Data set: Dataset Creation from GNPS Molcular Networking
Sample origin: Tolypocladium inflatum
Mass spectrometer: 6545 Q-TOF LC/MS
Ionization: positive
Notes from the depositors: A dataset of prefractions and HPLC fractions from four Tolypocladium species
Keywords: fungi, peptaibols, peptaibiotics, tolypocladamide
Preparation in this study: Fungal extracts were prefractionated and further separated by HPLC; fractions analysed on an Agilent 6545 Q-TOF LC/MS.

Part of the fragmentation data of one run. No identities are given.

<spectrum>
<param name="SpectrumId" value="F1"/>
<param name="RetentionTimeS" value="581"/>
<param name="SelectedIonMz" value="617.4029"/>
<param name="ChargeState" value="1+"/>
<mz>67.0562 157.1418 205.0645 209.9733 241.1563 321.2205 424.2517 431.2383 523.3732 539.2655 539.2872 552.3018 575.4316 601.4345 603.4136 617.4031</mz>
<y>4 1 2 1 2 1 1 4 1 1 1 1 2 1 2 100</y>
</spectrum>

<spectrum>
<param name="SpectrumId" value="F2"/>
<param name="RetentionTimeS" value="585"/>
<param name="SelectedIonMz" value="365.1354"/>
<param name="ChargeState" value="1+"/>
<mz>97.1006 145.0285 185.0427 200.1477 203.0531 209.1336 241.2370 262.2217 268.1604 277.1904 279.1899 286.1958 307.1857 321.2115 323.3043 348.3334 349.2203 350.1319 365.1367</mz>
<y>20 7 26 8 19 21 9 7 7 12 6 10 7 9 11 8 4 5 100</y>
</spectrum>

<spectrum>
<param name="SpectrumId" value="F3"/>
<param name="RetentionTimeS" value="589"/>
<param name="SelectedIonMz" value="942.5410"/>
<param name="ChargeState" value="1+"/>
<mz>86.0968 133.0848 135.1005 135.1162 146.9830 149.1349 199.1245 273.1893 277.9319 302.9532 394.9995 559.1860 602.5226 623.5026 624.5058 625.5062 626.5036 635.3568 747.4901 748.4917 749.5077 806.5716 807.5611 808.5734 860.4370 884.4150 884.9531 886.5312</mz>
<y>43 17 8 7 51 6 25 7 8 13 9 8 17 53 17 5 7 10 54 46 28 100 63 8 8 6 10 7</y>
</spectrum>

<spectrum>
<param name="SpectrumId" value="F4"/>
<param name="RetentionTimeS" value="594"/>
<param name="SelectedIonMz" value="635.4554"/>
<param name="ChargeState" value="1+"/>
<mz>71.0858 73.0651 87.0438 89.0596 90.0636 93.0684 133.0849 225.0797 313.7469 337.2054 338.2075 339.2121 430.2360 431.2430 511.2787 603.3548 635.4593</mz>
<y>5 3 2 4 5 3 7 11 5 100 23 5 6 8 2 2 54</y>
</spectrum>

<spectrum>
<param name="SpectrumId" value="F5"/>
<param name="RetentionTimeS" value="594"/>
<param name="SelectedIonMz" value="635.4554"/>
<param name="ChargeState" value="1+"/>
<mz>58.0654 89.0603 90.0622 198.1277 209.0862 225.0805 226.0827 227.0762 250.1617 306.1864 319.1953 320.1975 337.2057 338.2079 339.2128</mz>
<y>3 3 3 3 2 16 5 2 3 2 52 15 100 19 5</y>
</spectrum>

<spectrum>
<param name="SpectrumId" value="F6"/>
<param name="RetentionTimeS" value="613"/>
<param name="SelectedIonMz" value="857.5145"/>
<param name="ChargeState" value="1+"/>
<mz>67.0546 120.9683 149.0576 283.0203 284.0211 285.0208 338.2755 482.3246 487.2217 536.7050 575.5076 576.5023 577.5069 598.4826 599.4881 601.5129 633.4877 696.4520 740.4246 783.7414 848.5192 857.5206</mz>
<y>4 3 1 42 9 3 2 2 3 2 6 3 1 3 1 2 2 1 1 4 3 100</y>
</spectrum>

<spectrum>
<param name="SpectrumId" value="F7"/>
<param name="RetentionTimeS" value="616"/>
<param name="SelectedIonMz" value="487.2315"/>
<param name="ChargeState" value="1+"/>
<mz>57.0721 58.0657 67.0550 70.0644 73.0284 74.0962 87.0447 107.0078 111.0432 142.9381 144.9345 184.0728 195.0578 195.9876 203.1434 221.0763 243.9408 319.2186 363.2497 364.2517 367.2833 368.2927 383.2779 407.2754 408.2717 487.2312</mz>
<y>10 4 4 3 17 3 7 7 3 100 6 4 7 3 5 6 5 5 6 3 46 8 7 6 3 70</y>
</spectrum>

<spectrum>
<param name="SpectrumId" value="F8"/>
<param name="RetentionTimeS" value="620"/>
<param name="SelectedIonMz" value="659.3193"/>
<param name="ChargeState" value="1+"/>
<mz>86.0983 89.0607 113.1328 133.0871 134.0884 155.1001 186.0785 219.1239 221.1382 226.9517 291.7318 301.2805 312.1113 345.3046 355.2313 371.1962 391.3332 438.2820 486.3001 507.3375 521.4101 537.8332 575.2886 623.4182 633.3816 634.3733 642.3414 659.3210</mz>
<y>11 37 6 32 10 17 5 8 24 16 15 6 6 4 9 10 4 5 7 12 5 13 10 10 6 12 6 100</y>
</spectrum>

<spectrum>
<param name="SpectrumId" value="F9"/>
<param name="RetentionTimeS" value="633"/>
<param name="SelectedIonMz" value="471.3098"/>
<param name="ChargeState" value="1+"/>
<mz>80.0553 133.0632 177.0547 185.1328 202.0943 228.1492 231.0963 255.1746 297.2182 298.2219 302.2160 311.1636 365.2082 375.2667 378.2531 391.2610 393.2390 394.2431 395.2406 419.2938 421.2710 435.2897 436.2941 436.3443 437.2995 453.2975 454.3012 471.3090</mz>
<y>7 6 8 4 4 5 4 6 13 5 4 7 5 4 24 4 30 8 4 4 7 20 31 3 20 29 9 100</y>
</spectrum>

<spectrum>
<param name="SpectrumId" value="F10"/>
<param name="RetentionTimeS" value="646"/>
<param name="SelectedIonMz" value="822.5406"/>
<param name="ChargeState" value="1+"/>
<mz>86.0959 143.0696 162.9544 164.9522 177.1106 184.0722 269.0752 284.1772 324.1364 427.1551 481.2311 503.1642 523.2855 564.4950 622.2704 637.3912 640.4833 725.2847 737.4366 763.4697 764.4723 765.4798 767.4706 773.2869 778.3392 784.4955 788.4935 822.5400</mz>
<y>19 9 16 5 3 8 5 10 5 3 5 3 5 3 6 6 7 3 5 25 9 7 2 2 2 3 5 100</y>
</spectrum>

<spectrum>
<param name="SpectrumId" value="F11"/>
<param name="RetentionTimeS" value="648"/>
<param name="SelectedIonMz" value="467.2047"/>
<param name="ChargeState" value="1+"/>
<mz>57.0691 62.9817 71.0865 72.0793 104.0555 174.1037 198.9643</mz>
<y>16 100 12 15 7 4 8</y>
</spectrum>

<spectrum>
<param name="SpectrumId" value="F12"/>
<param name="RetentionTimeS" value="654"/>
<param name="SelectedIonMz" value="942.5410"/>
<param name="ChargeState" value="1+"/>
<mz>466.3018 583.1923 604.4976 623.5005 721.4632 747.4979 806.5658 807.5712 808.5735 809.5771 812.8552 897.4661 942.5410</mz>
<y>3 3 2 8 3 2 100 42 14 13 4 5 58</y>
</spectrum>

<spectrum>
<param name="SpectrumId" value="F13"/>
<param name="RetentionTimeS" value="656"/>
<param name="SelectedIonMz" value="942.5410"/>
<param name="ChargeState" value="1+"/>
<mz>146.9812 368.9564 482.6897 483.3088 484.3114 485.3176 623.5009 624.5096 699.4476 747.4973 748.4974 806.3658 806.5690 807.5722 808.5773 809.5932 881.9637 888.3100 900.1019 929.9651 942.5442</mz>
<y>12 7 2 38 12 5 4 4 3 17 5 3 90 100 15 5 4 2 2 2 44</y>
</spectrum>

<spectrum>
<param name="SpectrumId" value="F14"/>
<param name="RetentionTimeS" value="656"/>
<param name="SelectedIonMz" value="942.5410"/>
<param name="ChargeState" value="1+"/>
<mz>86.0966 109.0260 133.0847 146.9810 163.0736 181.1857 327.1917 351.2516 467.2561 483.3067 484.3121 485.3109 524.3128 533.1895 623.5016 624.5058 625.5018 644.3354 657.2248 717.3182 747.4924 748.4968 749.4952 806.5691 807.5712 808.5751 866.5432 896.4566</mz>
<y>56 9 9 100 7 7 6 6 12 86 49 6 16 7 37 31 5 7 6 9 76 32 8 75 60 15 6 7</y>
</spectrum>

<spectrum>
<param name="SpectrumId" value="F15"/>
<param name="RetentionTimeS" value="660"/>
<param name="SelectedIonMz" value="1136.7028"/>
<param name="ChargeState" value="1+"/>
<mz>214.1503 240.0987 299.1360 480.2853 592.3332 608.3342 625.3595 707.4219 710.9277 778.4394 879.4941 889.4770 906.5049 908.5575 1019.5872 1020.5859 1040.0652 1081.1086 1115.6293 1136.7042</mz>
<y>1 1 1 1 1 1 1 1 1 1 2 1 1 1 2 1 1 1 1 100</y>
</spectrum>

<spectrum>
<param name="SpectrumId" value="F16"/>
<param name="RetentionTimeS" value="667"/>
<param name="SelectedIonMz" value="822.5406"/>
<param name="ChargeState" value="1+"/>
<mz>67.0534 69.0706 71.0739 86.0962 133.0875 137.1308 151.1457 161.0429 162.9556 164.9561 184.0729 203.9613 225.0124 388.1363 483.2166 507.4060 514.2391 597.1867 601.5167 602.5163 632.4211 697.4650 724.5199 737.2846 763.4697 764.4742 764.5888 767.4443</mz>
<y>9 12 19 65 5 4 4 3 100 14 7 8 7 4 4 5 4 5 9 6 4 6 4 3 31 15 4 4</y>
</spectrum>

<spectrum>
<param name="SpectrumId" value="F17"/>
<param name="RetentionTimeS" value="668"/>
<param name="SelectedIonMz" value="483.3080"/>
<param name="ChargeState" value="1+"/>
<mz>52.9989 58.0719 71.0865 109.0651 115.9074 140.9162 152.0714 164.8723 164.8980 177.1257 220.1214 275.1289 281.1198 309.1421 434.2719</mz>
<y>37 51 27 11 42 24 62 100 5 39 52 22 29 44 51</y>
</spectrum>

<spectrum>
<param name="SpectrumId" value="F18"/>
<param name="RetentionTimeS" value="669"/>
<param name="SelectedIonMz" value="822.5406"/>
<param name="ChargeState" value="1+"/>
<mz>86.0956 162.9555 163.9579 455.1855 470.1641 478.3306 483.2095 523.4031 613.8991 626.2908 633.1238 647.4571 696.4708 706.4658 737.4257 763.4621 764.4106 764.4709 765.4710 766.4305 766.4679 822.5366</mz>
<y>6 2 4 2 2 1 2 1 1 1 3 3 1 2 1 29 2 16 8 1 3 100</y>
</spectrum>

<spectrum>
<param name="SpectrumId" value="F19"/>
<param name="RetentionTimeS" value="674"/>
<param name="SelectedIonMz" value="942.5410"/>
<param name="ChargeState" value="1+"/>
<mz>86.0969 95.0875 146.9807 318.1825 324.1653 339.2296 349.9698 389.2500 465.2436 599.5189 601.4698 601.5198 602.5146 623.5007 623.9617 624.5056 625.5137 625.7329 747.4932 748.5003 749.5021 806.5676 806.6340 807.5076 807.5731 808.5789 809.3284 809.5677</mz>
<y>28 8 56 2 7 3 4 4 13 2 4 23 3 100 3 33 9 2 70 23 17 96 2 2 56 25 2 4</y>
</spectrum>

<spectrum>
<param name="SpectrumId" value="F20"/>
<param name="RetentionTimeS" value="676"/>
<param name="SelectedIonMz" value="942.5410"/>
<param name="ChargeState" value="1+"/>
<mz>86.0967 121.1038 146.9831 158.9118 349.9609 481.2944 526.3266 747.4939 806.5671 807.5713 808.5714 942.5390</mz>
<y>8 4 3 3 3 3 2 6 100 39 13 56</y>
</spectrum>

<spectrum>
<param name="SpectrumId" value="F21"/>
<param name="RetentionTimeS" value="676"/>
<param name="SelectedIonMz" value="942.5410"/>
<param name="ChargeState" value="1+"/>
<mz>86.0961 146.9820 265.2479 298.3093 335.2555 348.9595 467.2548 496.1874 501.1785 530.4968 541.1928 566.1979 583.1850 601.1561 601.5223 602.5211 623.5002 624.5028 625.5021 626.5005 747.4912 748.4973 749.5020 759.6039 806.5663 807.5696 808.5717 809.5645</mz>
<y>44 100 4 10 6 3 3 3 3 6 6 3 4 5 17 12 54 23 5 11 55 32 18 3 92 69 8 4</y>
</spectrum>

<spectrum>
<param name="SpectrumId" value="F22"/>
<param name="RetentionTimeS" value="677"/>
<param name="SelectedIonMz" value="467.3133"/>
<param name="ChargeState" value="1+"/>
<mz>57.0693 69.0706 71.0505 73.0276 95.0485 123.1157 138.0130 142.0871 163.0738 186.0928 198.9645 200.9598 223.0996 257.8852 265.1568 284.1706 294.3163 311.0941 327.1589 337.7845 365.2470 407.2911 424.3020 467.3128</mz>
<y>19 8 5 5 17 5 18 5 8 13 4 4 1 3 4 14 18 2 6 3 4 12 3 100</y>
</spectrum>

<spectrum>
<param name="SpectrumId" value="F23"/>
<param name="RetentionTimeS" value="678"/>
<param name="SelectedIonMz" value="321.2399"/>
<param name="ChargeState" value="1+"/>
<mz>107.0861 203.1123 209.1302 210.1212 211.1462 225.1421 229.1973 277.2371 321.2415</mz>
<y>100 39 20 19 18 22 42 49 94</y>
</spectrum>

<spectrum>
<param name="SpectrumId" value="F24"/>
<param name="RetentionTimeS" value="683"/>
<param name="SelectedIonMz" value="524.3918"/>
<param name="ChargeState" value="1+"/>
<mz>58.0651 72.0801 73.0638 88.0388 89.0627 95.0487 117.0899 126.1258 177.1127 214.1050 219.1194 283.2676 328.2073 329.2231 339.2866 342.1797 354.7048 409.2195 421.3293 423.2567 424.2513 437.3227 438.3274 441.2893 442.2776 490.3259 509.3246 524.3936</mz>
<y>5 8 10 4 6 9 3 12 5 6 3 3 5 4 8 4 4 3 17 2 3 81 47 3 5 14 2 100</y>
</spectrum>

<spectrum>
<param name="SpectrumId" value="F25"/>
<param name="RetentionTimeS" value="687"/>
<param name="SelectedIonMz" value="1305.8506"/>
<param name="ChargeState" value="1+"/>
<mz>211.1436 296.1974 424.2544 427.2309 450.3318 535.3853 536.3851 552.3123 553.3189 637.3658 722.4210 723.4215 791.5013 850.4794 851.4809 876.5582 877.5622 949.5509 950.5533 961.6100 962.6127 963.6145 1066.6622 1067.6663 1068.6722 1188.7363 1189.7391 1190.7451</mz>
<y>6 10 11 8 8 53 6 26 7 26 61 22 10 18 11 30 29 15 9 70 58 16 31 22 6 100 92 28</y>
</spectrum>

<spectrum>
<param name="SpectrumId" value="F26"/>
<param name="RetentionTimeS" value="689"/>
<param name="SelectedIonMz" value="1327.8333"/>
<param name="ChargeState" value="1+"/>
<mz>793.4514 844.4592 953.4794 1283.0062 1325.3075 1327.8319</mz>
<y>3 1 1 3 2 100</y>
</spectrum>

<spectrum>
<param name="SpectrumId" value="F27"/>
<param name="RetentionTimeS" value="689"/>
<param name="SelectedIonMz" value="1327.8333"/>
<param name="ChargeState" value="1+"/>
<mz>146.9793 379.3407 490.9148 543.0957 576.4979 613.3721 623.5003 649.4229 710.1389 748.9145 754.4789 785.4870 793.4661 808.5667 833.5792 870.5410 962.5654 983.5654 1086.6226 1103.8977 1211.7028 1321.9698 1327.8317</mz>
<y>4 2 1 2 2 1 1 2 2 2 2 3 1 3 2 3 1 3 2 1 1 1 100</y>
</spectrum>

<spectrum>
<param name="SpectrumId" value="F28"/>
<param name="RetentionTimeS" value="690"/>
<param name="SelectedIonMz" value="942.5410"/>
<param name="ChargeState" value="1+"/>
<mz>57.0704 120.0902 146.9802 623.4951 747.4904 748.4958 806.5688 807.5702 808.5748 809.5872 942.5389</mz>
<y>3 3 11 3 2 3 100 52 6 5 37</y>
</spectrum>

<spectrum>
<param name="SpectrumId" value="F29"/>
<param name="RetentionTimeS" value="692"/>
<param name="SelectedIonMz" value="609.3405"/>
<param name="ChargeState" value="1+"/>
<mz>58.0659 70.0638 73.0305 84.0435 85.0491 87.0446 106.0717 126.1153 149.9828 158.0840 167.0872 239.1102 240.0957 327.2282 609.3422</mz>
<y>100 30 10 40 19 49 9 25 26 12 5 18 44 12 36</y>
</spectrum>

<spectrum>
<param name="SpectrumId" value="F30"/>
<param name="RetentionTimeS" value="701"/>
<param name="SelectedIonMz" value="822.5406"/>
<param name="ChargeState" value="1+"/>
<mz>67.0531 86.0972 87.0995 141.0634 162.9557 184.0725 232.1301 455.1862 542.1890 565.2076 566.2056 601.5114 639.4716 641.4863 651.4507 739.3690 739.4512 754.8680 763.4691 764.4714 765.4733 766.4700 766.5085 777.2764 783.2270 798.5684 802.8977 822.5410</mz>
<y>2 5 3 1 5 5 1 1 1 2 1 2 1 1 1 1 2 2 17 8 7 1 1 1 1 1 2 100</y>
</spectrum>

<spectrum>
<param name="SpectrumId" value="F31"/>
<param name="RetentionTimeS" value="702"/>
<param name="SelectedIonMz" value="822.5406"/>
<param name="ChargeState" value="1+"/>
<mz>86.0978 162.9552 284.1182 349.1571 379.0435 437.1898 455.1883 564.1880 564.5374 618.9012 695.4487 696.4545 735.4368 763.4704 764.4728 765.3374 765.4737 765.8171 766.4673 767.4789 805.4798 822.5421</mz>
<y>7 5 1 1 1 1 2 2 1 1 2 1 1 17 13 1 2 1 2 1 3 100</y>
</spectrum>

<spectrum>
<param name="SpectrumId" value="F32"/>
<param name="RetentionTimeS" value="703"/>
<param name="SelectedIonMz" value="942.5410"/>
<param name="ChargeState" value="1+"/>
<mz>623.5100 624.5009 747.4985 806.5676 807.5715 808.5748 896.4571 942.5405</mz>
<y>2 4 7 100 43 15 2 40</y>
</spectrum>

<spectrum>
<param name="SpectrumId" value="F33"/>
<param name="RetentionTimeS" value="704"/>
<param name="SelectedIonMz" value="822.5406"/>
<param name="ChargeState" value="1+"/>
<mz>86.0969 162.9553 163.9576 176.1498 184.0695 313.2743 538.3511 553.1859 570.2163 575.4980 576.5012 601.5125 618.5208 625.4299 639.4738 640.4836 685.8761 695.8419 707.1770 713.6552 738.4390 763.4698 764.4752 765.4766 766.0478 789.5600 814.4489 822.5436</mz>
<y>7 10 1 2 3 3 2 2 3 1 2 4 1 3 1 1 2 5 1 4 1 28 13 10 1 2 3 100</y>
</spectrum>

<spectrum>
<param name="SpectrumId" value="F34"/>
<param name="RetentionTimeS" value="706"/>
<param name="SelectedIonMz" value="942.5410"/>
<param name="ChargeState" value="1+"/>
<mz>146.9799 364.8936 524.3094 570.2665 623.5018 747.4932 806.5664 807.5698 808.5682 809.5771 845.4802 896.4649 897.4583 942.5431</mz>
<y>6 2 3 2 3 5 100 51 15 4 4 2 2 28</y>
</spectrum>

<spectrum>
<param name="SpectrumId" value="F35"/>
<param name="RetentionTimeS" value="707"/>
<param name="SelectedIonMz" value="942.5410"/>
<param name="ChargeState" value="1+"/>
<mz>86.0957 265.2486 601.5180 623.5031 624.4999 747.4961 748.5018 781.5589 806.5255 806.5677 807.5704 808.0927 808.5786 809.5840 896.4565 942.5400</mz>
<y>12 2 5 4 3 6 3 2 4 100 55 2 12 4 3 46</y>
</spectrum>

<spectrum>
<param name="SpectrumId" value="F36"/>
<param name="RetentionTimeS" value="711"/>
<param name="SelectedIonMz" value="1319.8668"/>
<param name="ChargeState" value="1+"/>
<mz>211.1454 296.1973 535.3856 536.3886 552.3124 553.3183 637.3665 638.3702 722.4193 723.4230 791.4999 850.4777 851.4807 876.5563 877.5582 961.6074 962.6096 963.5660 963.6125 1080.6768 1081.6808 1082.6807 1202.7493 1203.7545 1204.7565 1301.8480 1302.8546 1319.8615</mz>
<y>10 13 41 15 25 8 36 12 63 27 13 27 14 49 26 95 57 15 25 34 31 10 100 82 33 12 8 10</y>
</spectrum>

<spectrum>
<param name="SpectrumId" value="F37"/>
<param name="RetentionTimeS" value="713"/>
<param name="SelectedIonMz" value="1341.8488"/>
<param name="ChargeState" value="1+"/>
<mz>1341.8523</mz>
<y>100</y>
</spectrum>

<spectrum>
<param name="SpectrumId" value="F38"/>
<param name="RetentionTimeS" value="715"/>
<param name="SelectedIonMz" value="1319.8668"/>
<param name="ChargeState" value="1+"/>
<mz>296.2000 424.2548 427.2321 535.3870 536.3911 552.3121 637.3688 638.3710 663.4383 722.4194 723.4246 791.5029 850.4770 851.4780 876.5558 877.5547 961.6081 962.6113 963.5527 963.6111 1080.6796 1081.6791 1202.7476 1203.7544 1204.7579 1205.7546 1302.8607 1319.8596</mz>
<y>15 25 16 53 25 19 33 9 10 73 18 12 36 13 65 26 93 68 17 29 49 34 100 94 34 14 9 14</y>
</spectrum>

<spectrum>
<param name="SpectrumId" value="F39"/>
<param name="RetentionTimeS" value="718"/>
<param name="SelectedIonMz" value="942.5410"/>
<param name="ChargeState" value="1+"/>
<mz>86.0970 146.9813 623.4975 747.4880 749.4903 757.5491 806.4855 806.5656 807.5694 808.2988 808.4751 808.5720 809.5700 896.4601 942.5394</mz>
<y>4 10 6 5 4 5 2 100 61 3 2 22 3 3 53</y>
</spectrum>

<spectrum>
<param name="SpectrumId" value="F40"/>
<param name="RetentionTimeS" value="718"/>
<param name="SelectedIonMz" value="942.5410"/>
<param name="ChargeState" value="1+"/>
<mz>71.0737 86.0965 87.0989 101.0591 112.1111 124.9964 125.0946 146.9814 304.9586 348.9608 366.9655 510.1674 601.5190 602.5220 623.4998 624.5001 625.5106 734.4101 747.4894 748.4933 749.4919 783.4442 806.5667 807.5673 808.5757 809.5729 857.4952 887.4622</mz>
<y>4 39 8 4 9 5 10 100 8 7 8 5 8 13 68 32 9 4 85 45 11 4 80 56 12 14 5 4</y>
</spectrum>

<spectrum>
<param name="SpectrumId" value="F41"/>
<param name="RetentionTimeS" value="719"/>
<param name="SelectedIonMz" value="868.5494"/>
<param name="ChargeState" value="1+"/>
<mz>86.0945 89.0596 146.9832 184.0717 432.1758 539.2387 556.2742 570.2477 574.2872 586.2510 586.2839 597.3710 628.3229 639.3622 643.3148 668.4215 668.4498 682.3934 691.3538 692.3495 721.3658 780.4345 783.4505 809.4857 810.4852 819.8326 822.5288 868.5502</mz>
<y>21 7 10 12 8 6 11 5 5 9 6 8 5 5 6 7 4 12 6 6 19 15 7 13 20 8 4 100</y>
</spectrum>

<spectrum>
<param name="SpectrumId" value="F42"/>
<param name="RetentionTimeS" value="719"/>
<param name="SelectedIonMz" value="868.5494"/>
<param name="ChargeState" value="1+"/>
<mz>72.0783 86.0965 146.9815 164.0795 175.1211 228.1309 247.0871 263.1237 329.1087 415.2443 445.2555 499.2281 509.2368 539.2358 554.2458 555.3602 580.3677 588.2975 597.3744 611.3098 685.5009 686.5057 703.3566 721.3640 723.3819 780.4406 809.4951 810.4870</mz>
<y>12 100 20 18 11 11 11 12 11 14 25 11 11 14 11 11 14 13 28 15 87 30 12 21 12 18 20 17</y>
</spectrum>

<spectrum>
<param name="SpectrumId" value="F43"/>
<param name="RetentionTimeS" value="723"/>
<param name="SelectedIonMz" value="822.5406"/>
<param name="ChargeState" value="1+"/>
<mz>86.0972 162.9563 297.1766 552.3311 560.1544 575.4994 575.8232 576.4916 601.5206 639.4772 694.4403 695.4537 720.4489 735.4312 738.4518 739.4587 761.3916 763.4702 764.4665 765.4827 765.7307 766.4931 785.5898 804.5046 806.3563 808.6038 816.4429 822.5438</mz>
<y>3 11 1 3 1 2 1 1 2 1 2 1 2 1 1 2 1 21 12 6 1 2 1 2 2 1 1 100</y>
</spectrum>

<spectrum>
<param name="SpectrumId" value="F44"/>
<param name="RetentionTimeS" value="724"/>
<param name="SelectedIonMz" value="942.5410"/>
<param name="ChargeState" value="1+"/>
<mz>67.0553 68.0582 69.0707 73.0845 81.0694 86.0973 95.0846 97.1009 99.0797 107.0884 109.1005 111.1167 133.1029 137.1335 146.9824 147.9849 153.1285 163.0165 163.1497 196.1812 312.1223 366.8916 394.1991 465.2409 601.5176 602.5179 623.5018 624.5074</mz>
<y>5 3 5 4 13 39 5 5 5 3 4 3 4 3 100 4 4 4 3 3 3 4 5 4 11 5 10 10</y>
</spectrum>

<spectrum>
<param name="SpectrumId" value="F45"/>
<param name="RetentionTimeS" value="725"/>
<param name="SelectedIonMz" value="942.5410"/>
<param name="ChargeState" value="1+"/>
<mz>86.0966 95.9800 109.1022 146.0996 146.9817 147.9856 161.1048 184.0735 185.0763 466.0545 532.4269 601.5217 602.5184 623.5023 624.5040 625.5062 644.2808 747.3434 747.4958 748.4986 749.4948 750.5087 806.5699 807.5718 808.5770 809.5786 826.3344 898.4658</mz>
<y>63 3 4 3 82 4 6 15 5 8 7 20 11 67 25 9 4 7 89 38 3 4 100 70 26 8 5 4</y>
</spectrum>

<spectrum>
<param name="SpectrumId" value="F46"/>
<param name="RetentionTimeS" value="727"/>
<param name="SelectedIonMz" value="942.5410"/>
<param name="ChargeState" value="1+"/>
<mz>86.0964 131.0694 302.9522 566.1860 623.4905 682.6279 747.4987 806.5658 807.5693 808.3176 808.5731 809.2001 858.5165 942.5401</mz>
<y>12 2 2 3 3 4 11 96 100 2 30 5 2 63</y>
</spectrum>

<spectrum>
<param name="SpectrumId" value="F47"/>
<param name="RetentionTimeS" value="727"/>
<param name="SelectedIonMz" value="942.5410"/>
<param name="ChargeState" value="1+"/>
<mz>79.0528 86.0960 87.0995 104.1084 109.1008 146.9816 153.1291 239.1143 350.9630 443.2585 467.2540 504.3413 583.1995 601.5111 602.5173 623.5013 624.5009 625.5005 734.4117 747.4936 748.4948 749.4924 806.5650 807.5693 808.5720 818.6061 874.4669 896.4563</mz>
<y>6 86 9 5 3 76 5 7 4 3 9 4 3 21 11 81 31 5 6 69 36 15 100 66 15 3 4 4</y>
</spectrum>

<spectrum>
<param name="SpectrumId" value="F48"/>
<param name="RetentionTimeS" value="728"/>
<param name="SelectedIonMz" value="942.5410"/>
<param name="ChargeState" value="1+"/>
<mz>89.0596 526.3271 601.5112 623.5050 624.5057 747.4955 806.5656 807.5692 808.5751 829.2107 833.5871 928.1738 942.5391</mz>
<y>2 4 2 3 2 9 100 89 22 3 2 5 50</y>
</spectrum>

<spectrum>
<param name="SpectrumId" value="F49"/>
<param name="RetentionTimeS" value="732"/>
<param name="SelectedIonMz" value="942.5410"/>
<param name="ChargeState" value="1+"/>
<mz>67.0546 146.9800 601.5204 735.7217 747.4979 802.5138 806.3943 806.5686 807.5715 808.5765 896.4781 900.4592 942.5444</mz>
<y>2 8 3 3 5 2 6 100 67 17 4 4 53</y>
</spectrum>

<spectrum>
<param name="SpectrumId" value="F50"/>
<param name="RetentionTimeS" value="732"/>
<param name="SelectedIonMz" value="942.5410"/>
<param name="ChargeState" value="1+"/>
<mz>86.0958 87.0989 95.0849 107.0851 137.1314 146.9818 150.0620 167.9789 306.9478 348.9624 423.2197 502.3297 559.1940 586.2073 601.5204 602.5202 603.5270 623.4997 624.5060 625.5149 634.2382 747.4929 748.4992 749.4939 806.5666 807.5706 808.5784 822.4215</mz>
<y>25 3 8 4 5 70 4 8 6 7 6 3 3 4 4 6 4 55 24 5 4 43 55 6 100 58 16 3</y>
</spectrum>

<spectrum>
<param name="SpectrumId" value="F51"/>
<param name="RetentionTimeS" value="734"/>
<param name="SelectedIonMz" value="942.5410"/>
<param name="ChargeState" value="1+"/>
<mz>79.0563 623.5020 747.4995 806.5659 807.5679 808.5714 942.5420</mz>
<y>4 3 3 100 39 17 36</y>
</spectrum>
